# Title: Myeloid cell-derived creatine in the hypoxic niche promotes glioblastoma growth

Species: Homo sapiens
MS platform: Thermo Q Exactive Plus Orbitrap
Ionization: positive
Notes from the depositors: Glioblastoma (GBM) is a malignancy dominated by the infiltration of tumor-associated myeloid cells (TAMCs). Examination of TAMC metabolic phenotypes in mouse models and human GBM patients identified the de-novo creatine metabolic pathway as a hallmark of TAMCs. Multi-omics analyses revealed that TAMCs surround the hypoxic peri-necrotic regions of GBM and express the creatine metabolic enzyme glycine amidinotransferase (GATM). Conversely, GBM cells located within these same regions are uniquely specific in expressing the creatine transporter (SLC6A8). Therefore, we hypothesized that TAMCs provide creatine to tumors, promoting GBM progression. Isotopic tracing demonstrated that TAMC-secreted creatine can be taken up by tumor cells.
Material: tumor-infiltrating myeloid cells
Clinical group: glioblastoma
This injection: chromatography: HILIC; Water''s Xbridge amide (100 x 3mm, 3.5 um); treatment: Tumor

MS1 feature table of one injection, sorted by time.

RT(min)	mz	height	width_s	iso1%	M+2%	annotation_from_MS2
10.67	591.950	4.0e5	27	-	-
10.67	582.994	3.3e5	18	-	-
10.70	64.016	8.9e7	11	-	-
10.70	128.953	3.4e7	38	-	-
10.70	106.971	2.9e6	34	-	-
10.70	210.956	2.4e6	38	-	-
10.70	250.949	2.2e6	38	-	-
10.70	294.939	1.9e6	38	-	-
10.70	272.957	1.4e6	38	-	-
10.70	332.952	8.1e5	34	-	-
10.70	458.945	7.4e5	34	-	-
10.70	316.921	4.1e5	40	-	-
10.73	62.982	2.5e6	24	-	-
10.73	147.998	1.9e6	42	-	-
10.73	95.060	8.1e5	54	-	-	C5H7N2+
10.73	352.055	8.1e5	16	-	-
10.73	242.962	5.8e5	13	-	-
10.73	274.936	4.5e5	14	-	-
10.77	64.016	4.1e7	8	-	-
10.77	308.091	1.9e6	19	10	-
10.77	330.073	1.1e6	12	-	-
10.77	118.086	1.1e6	65	-	-	C5H12NO2+
10.77	136.062	9.3e5	20	-	-	C5H6N5+
10.77	168.946	9.0e5	17	-	-
10.77	148.060	6.4e5	8	-	-
10.77	398.975	4.7e5	8	-	-
10.77	234.918	4.6e5	14	-	-
10.80	146.165	4.3e6	14	-	-	spermidine, C7H19N3 [M+H]+
10.80	245.234	3.6e6	91	14	-	N1-acetylspermine, C12H28N4O [M+H]+
10.80	114.066	1.7e6	66	-	-
10.80	144.927	1.6e6	30	-	-
10.80	355.011	1.5e6	10	-	-
10.80	357.008	7.8e5	10	39	65
10.80	188.176	7.4e5	93	12	-
10.80	376.993	7.3e5	10	-	-
10.80	158.165	4.6e5	89	-	-
10.80	378.990	4.2e5	10	-	-
10.80	78.956	3.6e5	43	-	-
10.80	380.900	2.8e5	12	-	-
10.83	74.060	4.3e5	36	-	-
10.86	116.071	1.8e6	38	-	-	C5H10NO2+
10.93	60.045	3.9e5	283	-	-
10.96	83.060	8.6e6	8	-	-
10.96	74.060	3.9e5	14	-	-
11.06	83.060	8.7e6	26	-	-
11.06	81.045	2.9e6	12	-	-
11.06	114.066	1.7e6	22	-	-
11.06	118.086	9.1e5	34	-	-	C5H12NO2+
11.33	64.016	4.7e6	44	-	-
11.36	114.066	1.5e6	14	-	-
11.42	83.060	7.6e6	8	-	-
11.49	136.062	7.6e5	69	-	-	C5H6N5+
11.52	83.060	8.1e6	24	-	-
11.52	146.165	2.2e6	16	-	-	spermidine, C7H19N3 [M+H]+
11.52	79.990	1.9e6	48	-	-
11.52	90.055	1.8e6	32	-	-
11.52	116.071	1.6e6	12	-	-	C5H10NO2+
11.52	95.060	6.8e5	12	-	-
11.52	257.234	4.8e5	91	-	-	C13H29N4O+
11.62	81.045	2.6e6	30	-	-
11.66	74.060	3.7e5	14	-	-
11.69	116.071	1.6e6	12	-	-	C5H10NO2+
11.79	90.055	1.7e6	8	-	-
11.79	355.011	1.5e6	44	11	51
11.79	114.066	1.4e6	18	-	-
11.79	123.055	8.0e5	109	-	-	C6H6N2O [M+H]+
11.79	359.007	5.1e5	44	15	5
11.82	346.020	4.4e5	10	12	-
11.86	116.071	1.6e6	28	-	-	C5H10NO2+
11.92	114.066	1.4e6	10	-	-
12.02	83.060	8.1e6	34	-	-
12.02	81.045	2.7e6	10	-	-
12.02	74.060	3.8e5	48	-	-
12.09	434.312	1.1e6	10	21	3
12.12	146.165	2.3e6	12	-	-	spermidine, C7H19N3 [M+H]+
12.12	136.062	8.0e5	26	-	-	C5H6N5+
12.12	165.051	3.2e5	87	11	-
12.12	153.090	2.9e5	62	-	-
12.19	79.990	1.7e6	22	-	-
12.32	331.045	1.5e7	16	10	2
12.32	391.066	9.6e6	16	13	3
12.32	372.071	6.2e6	16	13	2
12.32	315.080	4.8e6	14	10	2
12.32	661.082	1.4e6	12	24	5
12.32	315.068	1.0e6	14	17	12
12.32	451.003	6.4e5	16	12	-
12.32	353.027	6.2e5	16	9	-
12.32	466.978	4.7e5	18	11	10
12.32	759.057	4.6e5	12	25	-
12.32	369.000	4.5e5	14	-	-
12.32	390.082	4.3e5	16	-	-
12.32	413.047	3.5e5	16	19	-
12.32	335.038	3.3e5	14	-	-
12.35	429.022	6.2e6	14	11	3
12.39	293.098	2.0e7	14	11	2	EDTA, C10H16N2O8 [M+H]+
12.39	526.999	1.8e6	16	13	4
12.39	351.151	6.3e5	14	15	-
12.39	624.975	3.2e5	14	17	-
12.42	548.981	2.9e5	18	-	-
12.45	116.071	1.6e6	46	-	-	C5H10NO2+
